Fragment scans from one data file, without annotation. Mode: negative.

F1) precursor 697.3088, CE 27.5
major (above 15% of base peak): 59.0138

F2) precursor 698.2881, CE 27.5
major (above 15% of base peak): 61.9884
minor (below 15%): 59.0139

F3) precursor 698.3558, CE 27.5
major (above 15% of base peak): 59.0139

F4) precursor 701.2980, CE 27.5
major (above 15% of base peak): 121.0295
minor (below 15%): 152.9954, 255.2326, 701.2996

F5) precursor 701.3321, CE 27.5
major (above 15% of base peak): 78.9590, 152.9959, 255.2328, 701.3303
minor (below 15%): 84.9121, 117.1369, 197.1174, 223.1354, 253.1156, 290.8993, 371.6517, 528.3302, 528.4109, 562.5545

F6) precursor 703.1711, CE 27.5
major (above 15% of base peak): 116.9286
minor (below 15%): 99.9261

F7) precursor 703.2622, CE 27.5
major (above 15% of base peak): 59.0139, 121.0296
minor (below 15%): 643.2396, 661.2526

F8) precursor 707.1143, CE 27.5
major (above 15% of base peak): 96.9601
minor (below 15%): 300.0281, 301.0348, 609.1468

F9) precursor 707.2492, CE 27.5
major (above 15% of base peak): 52.0729, 64.0096, 72.0901, 87.9708, 121.0294

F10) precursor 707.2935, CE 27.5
major (above 15% of base peak): 121.0295
minor (below 15%): 59.0139

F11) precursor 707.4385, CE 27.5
major (above 15% of base peak): 109.0658, 289.1811, 307.1922
minor (below 15%): 195.1395, 245.1903

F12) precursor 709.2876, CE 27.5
major (above 15% of base peak): 121.0295
minor (below 15%): 59.0138

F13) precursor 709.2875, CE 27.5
major (above 15% of base peak): 121.0295
minor (below 15%): 59.0138

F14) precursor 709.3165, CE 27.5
major (above 15% of base peak): 301.1811, 345.1705

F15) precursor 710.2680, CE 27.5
major (above 15% of base peak): 61.9884

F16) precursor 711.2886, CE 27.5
major (above 15% of base peak): 59.0139
minor (below 15%): 61.9884

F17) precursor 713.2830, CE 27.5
major (above 15% of base peak): 59.0139, 121.0296

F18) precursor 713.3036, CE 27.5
major (above 15% of base peak): 59.0139

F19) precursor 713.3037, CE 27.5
major (above 15% of base peak): 59.0139
minor (below 15%): 289.0708, 561.2070

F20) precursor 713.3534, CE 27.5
major (above 15% of base peak): 397.1343, 713.3528
minor (below 15%): 59.0139, 220.0383, 279.2348, 677.3683

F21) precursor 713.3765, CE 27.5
major (above 15% of base peak): 211.1339, 223.1339, 653.3532
minor (below 15%): 59.0138, 183.1390, 195.1391, 205.1234, 253.0915, 447.2229, 459.2224, 635.3463

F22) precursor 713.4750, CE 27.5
major (above 15% of base peak): 713.4745
minor (below 15%): 83.0449, 191.0568, 465.3842

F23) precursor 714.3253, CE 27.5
major (above 15% of base peak): 61.9884
minor (below 15%): 189.1285, 233.1186, 234.1221

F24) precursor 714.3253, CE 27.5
major (above 15% of base peak): 61.9884
minor (below 15%): 189.1285, 233.1186, 234.1221

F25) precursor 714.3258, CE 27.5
major (above 15% of base peak): 61.9884

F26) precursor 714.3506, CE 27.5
major (above 15% of base peak): 59.0138

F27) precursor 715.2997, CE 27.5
major (above 15% of base peak): 59.0139

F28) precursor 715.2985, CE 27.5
major (above 15% of base peak): 121.0295
minor (below 15%): 59.0139

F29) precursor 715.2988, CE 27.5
major (above 15% of base peak): 59.0139, 121.0295

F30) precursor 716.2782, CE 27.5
major (above 15% of base peak): 61.9883

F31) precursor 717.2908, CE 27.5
major (above 15% of base peak): 717.2925
minor (below 15%): 52.0786, 116.9287, 121.0293

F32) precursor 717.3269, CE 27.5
major (above 15% of base peak): 717.3279
minor (below 15%): 61.9883, 108.0213, 121.0295, 528.1805

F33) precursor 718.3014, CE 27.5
major (above 15% of base peak): 59.0138, 63.0011, 125.0242, 147.0446, 160.9222, 164.1179, 182.0454, 294.1881

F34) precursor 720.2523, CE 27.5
major (above 15% of base peak): 61.9884
minor (below 15%): 116.9284, 125.0244

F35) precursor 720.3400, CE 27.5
major (above 15% of base peak): 231.1019, 327.1604, 329.1761, 657.3450
minor (below 15%): 125.0242, 312.1367, 328.1686

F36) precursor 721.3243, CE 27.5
major (above 15% of base peak): 121.0296, 495.2033, 507.2043, 721.3248
minor (below 15%): 82.9826, 123.0453, 137.0244, 155.1089, 165.0553, 167.0708, 258.0910, 271.0973, 301.1098, 315.1245, 325.1069, 327.1234, 412.9844, 475.1802, 477.1912, 481.1839, 492.1757, 509.2186, 521.2191, 525.2123, 539.2283, 545.2359, 595.3550, 675.2795

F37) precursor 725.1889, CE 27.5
major (above 15% of base peak): 137.0244, 164.0115, 165.0193, 167.0349, 271.0612, 557.1456
minor (below 15%): 124.0163, 125.0247, 133.0290, 139.0401, 152.0121, 163.0042, 176.0115, 187.0390, 191.0342, 202.9991, 203.0710, 299.0554, 417.0981, 421.0933, 439.1037, 450.0959, 539.1368

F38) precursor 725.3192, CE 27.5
major (above 15% of base peak): 59.0139

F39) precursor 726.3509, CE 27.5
major (above 15% of base peak): 59.0139
minor (below 15%): 192.1035, 488.2445

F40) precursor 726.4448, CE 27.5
major (above 15% of base peak): 61.9883, 125.0244, 375.2180, 377.2336, 663.4486
minor (below 15%): 285.2064, 331.2290, 333.2441

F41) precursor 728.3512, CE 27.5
major (above 15% of base peak): 61.9883
minor (below 15%): 224.1373

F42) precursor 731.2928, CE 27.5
major (above 15% of base peak): 59.0139, 121.0296, 211.1341
minor (below 15%): 61.9884, 125.0238, 185.1188, 627.3452

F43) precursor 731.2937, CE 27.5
major (above 15% of base peak): 59.0138
minor (below 15%): 121.0291

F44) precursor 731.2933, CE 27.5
major (above 15% of base peak): 59.0139, 121.0295

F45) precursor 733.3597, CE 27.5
major (above 15% of base peak): 269.0455

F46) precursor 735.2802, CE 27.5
major (above 15% of base peak): 74.8794, 80.9787, 83.9954, 121.0295, 165.0556, 400.0301, 488.1675

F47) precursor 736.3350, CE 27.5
major (above 15% of base peak): 61.9883, 301.1810, 345.1701

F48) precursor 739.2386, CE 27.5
major (above 15% of base peak): 59.0139, 121.0294
minor (below 15%): 223.1338, 521.2024, 643.2388

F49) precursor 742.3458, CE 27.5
major (above 15% of base peak): 59.0139

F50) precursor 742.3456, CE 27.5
major (above 15% of base peak): 59.0139

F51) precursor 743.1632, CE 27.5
major (above 15% of base peak): 534.0601, 549.0833, 743.1610
minor (below 15%): 59.0137, 581.1068

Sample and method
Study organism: Taxus wallichiana var. chinensis
Acquired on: Q Exactive
Data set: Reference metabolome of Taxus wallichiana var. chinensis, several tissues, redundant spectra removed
